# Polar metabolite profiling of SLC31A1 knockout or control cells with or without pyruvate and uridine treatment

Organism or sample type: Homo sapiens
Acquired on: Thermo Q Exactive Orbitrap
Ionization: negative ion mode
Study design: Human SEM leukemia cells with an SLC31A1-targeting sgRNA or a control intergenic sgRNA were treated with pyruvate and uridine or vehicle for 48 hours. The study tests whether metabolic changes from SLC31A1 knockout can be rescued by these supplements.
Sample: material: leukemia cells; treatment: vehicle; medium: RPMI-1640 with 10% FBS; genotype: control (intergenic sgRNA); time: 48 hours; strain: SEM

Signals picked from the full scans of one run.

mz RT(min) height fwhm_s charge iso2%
426.023 9.85 2.7e7 13 1 3
191.020 9.85 4.3e7 24 1 -
147.030 9.85 4.1e7 19 1 1
129.019 9.85 3.2e7 22 1 -
209.030 9.85 1.4e7 19 - -
427.054 9.85 5.7e6 15 1 6
164.057 9.85 3.6e6 22 1 -
101.024 9.85 3.0e6 16 - -
117.019 9.85 2.9e6 18 1 -
83.014 9.85 1.6e6 24 - -
111.009 9.90 7.6e6 27 1 -
606.075 9.90 4.6e6 12 1 6
135.030 9.93 3.4e6 16 - -
87.009 9.98 9.2e6 9 - -
425.039 9.98 3.1e6 10 - -
341.073 10.00 3.1e6 27 1 3
145.014 10.03 7.1e6 49 - -
407.028 10.03 2.8e6 10 1 -
163.025 10.05 2.4e7 17 1 -
207.015 10.05 2.3e7 17 1 2
75.009 10.05 1.6e7 6 1 1
423.023 10.07 7.8e6 9 1 -
422.027 10.07 1.8e6 10 - -
415.037 10.08 5.0e6 12 1 3
75.009 10.10 1.5e7 12 - -
394.966 10.12 1.4e7 3 1 9
306.986 10.12 1.7e6 3 1 8
257.982 10.12 1.6e6 3 1 17
105.019 10.23 1.3e7 17 - -
177.004 10.30 2.1e6 17 1 -
363.002 10.30 1.6e6 15 1 -
394.967 10.32 8.4e7 3 1 11
257.982 10.32 1.7e7 3 - -
306.986 10.32 1.2e7 3 1 8
259.986 10.32 2.7e6 3 - -
364.992 10.32 2.7e6 3 1 -
170.994 10.33 2.3e6 12 1 -
96.970 10.38 5.5e6 20 - -
133.014 10.41 2.7e7 11 1 1
115.004 10.41 3.0e6 14 1 -
393.012 10.46 4.2e6 12 - -
321.047 10.46 2.0e6 10 - -
349.023 10.46 1.8e6 12 1 -
179.056 10.48 1.5e7 14 1 1
138.020 10.56 3.1e6 6 - -
136.033 10.58 9.3e6 8 - -
423.023 10.61 7.7e7 15 1 4
422.027 10.61 1.9e7 15 - -
394.966 10.61 1.2e7 3 1 8
379.033 10.61 4.3e6 26 1 -
415.037 10.61 2.0e6 15 1 -
257.982 10.61 1.8e6 3 - -
437.019 10.61 1.7e6 15 - -
306.986 10.61 1.6e6 3 1 9
135.030 10.63 2.1e8 20 - -
207.015 10.63 4.8e7 17 1 2
75.009 10.66 3.8e6 18 - -
137.034 10.66 2.5e6 17 1 -
565.050 10.76 3.4e6 11 - -
138.020 10.76 2.9e6 12 - -
363.038 10.76 2.0e6 22 1 3
96.970 10.81 1.9e6 18 - -
402.996 10.83 8.4e6 14 1 3
341.073 11.08 2.1e6 14 1 -
138.020 11.09 3.0e6 18 - -
118.999 11.11 1.8e7 14 1 1
335.007 11.14 5.3e6 11 1 -
106.996 11.19 1.5e6 85 - -
402.012 11.21 2.4e6 14 - -
335.043 11.29 8.6e6 17 1 -
334.047 11.29 2.0e6 17 - -
267.036 11.29 4.8e6 12 1 3
88.988 11.29 3.5e6 15 - -
425.039 11.29 2.9e6 10 - -
279.036 11.29 1.7e6 11 1 -
88.988 11.37 4.5e7 5 1 -
165.041 11.37 3.1e7 18 1 1
209.030 11.37 1.6e7 18 1 1
427.054 11.37 2.9e6 11 1 4
307.012 11.40 5.2e6 12 1 2
88.988 11.45 6.4e7 8 - -
220.940 11.45 4.3e6 13 1 -
88.988 11.52 6.1e7 9 - -
138.020 11.65 3.0e6 200 - -
154.014 11.73 2.5e6 17 1 -
213.982 11.73 1.7e6 23 1 -
442.018 11.80 3.3e6 16 1 3
108.004 11.83 1.6e6 8 - -
152.989 11.85 4.7e6 17 1 -
122.991 11.85 2.1e6 15 1 24
197.987 11.88 2.2e8 18 1 5
123.999 11.88 1.5e7 17 1 5
191.020 11.88 1.4e7 17 1 2
106.996 11.88 8.7e6 17 1 6
135.030 11.88 2.2e6 9 - -
153.997 11.91 1.1e8 18 1 5
197.996 11.91 1.6e6 17 - -
169.992 11.98 1.5e6 172 - -
333.047 12.01 1.5e6 27 - -
381.049 12.08 6.4e6 16 1 2
363.038 12.08 1.9e6 20 1 -
380.053 12.08 1.6e6 17 - -
129.019 12.14 2.6e6 60 - -
319.031 12.19 1.9e6 12 1 -
198.004 12.29 1.6e6 72 1 -
116.983 12.47 4.1e6 22 1 1
337.042 12.51 4.8e6 14 1 -
347.026 12.73 1.0e7 18 1 3
189.004 12.75 4.3e6 14 1 1
337.042 12.98 3.9e6 26 1 3
127.004 13.09 4.5e6 22 1 -
320.063 13.32 6.7e6 11 1 2
302.052 13.32 3.2e6 11 - -
394.966 13.34 9.9e6 3 1 9
94.981 13.34 3.9e6 11 - -
306.986 13.34 1.6e6 3 1 9
94.981 13.52 3.9e6 9 - -
347.026 13.70 3.4e6 15 1 -
394.966 13.75 1.1e7 6 1 10
175.025 13.81 2.1e7 8 1 1
135.030 13.81 2.9e6 133 - -
257.982 13.81 1.6e6 3 - -
362.993 13.81 1.6e6 3 - -
94.981 13.88 3.7e6 8 - -
394.966 13.96 5.1e6 4 1 9
173.105 14.09 2.9e6 23 1 -
94.981 14.17 3.7e6 14 - -
94.981 14.32 3.6e6 12 - -
410.961 14.68 7.7e6 19 1 8
94.981 14.76 3.6e6 14 - -
94.981 14.84 3.6e6 5 - -
94.981 14.99 3.4e6 6 - -
94.981 15.28 3.6e6 8 - -
94.981 15.51 3.5e6 16 - -
94.981 15.74 3.5e6 16 - -
394.966 15.77 6.9e6 3 1 8
94.981 15.95 3.3e6 12 - -
394.966 16.15 3.1e7 3 1 11
257.982 16.15 4.7e6 3 - -
306.986 16.15 3.6e6 3 1 8
362.994 16.15 3.6e6 3 - -
275.013 16.15 3.2e6 3 1 -
364.991 16.15 2.6e6 3 1 -
426.938 16.15 1.7e6 3 - -
94.981 16.37 3.3e6 11 - -
94.981 16.49 3.3e6 9 - -
94.981 16.62 3.2e6 9 - -
94.981 17.01 3.3e6 16 - -
94.981 17.58 3.1e6 8 - -
80.012 17.68 2.2e6 6 - -
100.986 17.71 8.0e6 9 - -
376.907 17.83 2.1e6 23 1 -
559.816 17.85 3.3e6 20 - -
579.812 17.85 1.6e6 17 - -
122.968 17.86 3.4e7 34 1 1
930.694 17.86 4.3e6 22 - -
94.981 17.86 4.1e6 66 - -
738.760 17.86 2.7e6 22 - -
202.953 17.86 2.3e6 28 - -
335.900 17.86 1.9e6 25 - -
416.900 17.86 1.8e6 22 1 -
162.960 17.88 8.5e7 32 1 1
188.939 17.88 3.3e7 32 1 -
166.957 17.88 1.3e7 37 - -
100.986 17.88 1.0e7 23 - -
824.730 17.88 8.2e6 22 - -
718.764 17.88 6.5e6 20 1 -
145.984 17.88 3.3e6 34 - -
80.012 17.88 2.8e6 34 - -
771.748 17.88 2.4e6 19 1 -
791.744 17.88 1.9e6 22 1 -
228.932 17.90 7.3e7 30 1 2
400.868 17.90 5.1e7 23 1 -
334.897 17.90 4.7e7 25 - -
294.904 17.90 4.1e7 26 1 2
268.924 17.90 2.2e7 26 - -
440.861 17.90 2.1e7 23 1 3
506.832 17.90 1.4e7 23 - -
612.800 17.90 1.3e7 22 1 -
546.824 17.90 8.3e6 22 1 4
665.781 17.90 3.9e6 19 1 -
632.796 17.90 3.6e6 22 - -
269.958 17.90 3.3e6 28 1 -
685.779 17.90 3.1e6 22 - -
309.951 17.90 1.9e6 23 - -
367.883 17.90 1.7e7 22 1 -
204.971 17.90 3.9e6 29 - -
270.942 17.90 3.0e6 25 - -
310.935 17.90 2.3e6 28 - -
652.792 17.90 2.2e6 20 - -
203.987 17.90 2.0e6 32 - -
844.728 17.90 1.6e6 16 1 -
347.886 17.93 1.9e7 22 1 -
314.900 17.93 2.3e6 22 - -
293.920 17.93 1.8e6 25 - -
401.370 17.93 1.7e6 20 - -
348.388 17.93 1.6e6 22 2 -
359.892 17.95 1.7e6 25 - -
144.976 17.95 1.7e6 37 - -
453.850 17.95 1.6e6 20 1 -
187.955 17.98 1.5e6 28 - -
175.025 18.20 6.7e6 7 1 -
394.965 18.20 3.0e6 3 1 8
350.871 18.25 4.2e6 12 1 5
416.842 18.25 4.0e6 10 1 5
456.835 18.25 1.8e6 11 1 -
310.878 18.27 5.4e6 15 1 7
244.906 18.27 8.0e6 17 1 7
204.913 18.35 9.8e6 26 1 8
178.934 18.35 5.7e6 26 1 7
366.845 18.35 2.1e6 20 1 15
432.816 18.35 1.8e6 14 1 -
326.852 18.37 3.1e6 18 1 14
138.942 18.40 4.6e6 30 1 7
182.931 18.40 2.8e6 29 - -
220.887 18.42 6.1e6 20 1 15
260.880 18.42 4.0e6 21 1 14
139.976 18.42 1.6e6 29 - -
116.960 18.50 4.5e6 27 - -
95.986 18.52 2.0e6 24 - -
94.981 18.96 3.0e6 8 - -
94.981 19.51 2.8e6 11 - -
94.981 19.64 2.6e6 5 - -
94.981 19.90 2.7e6 19 - -
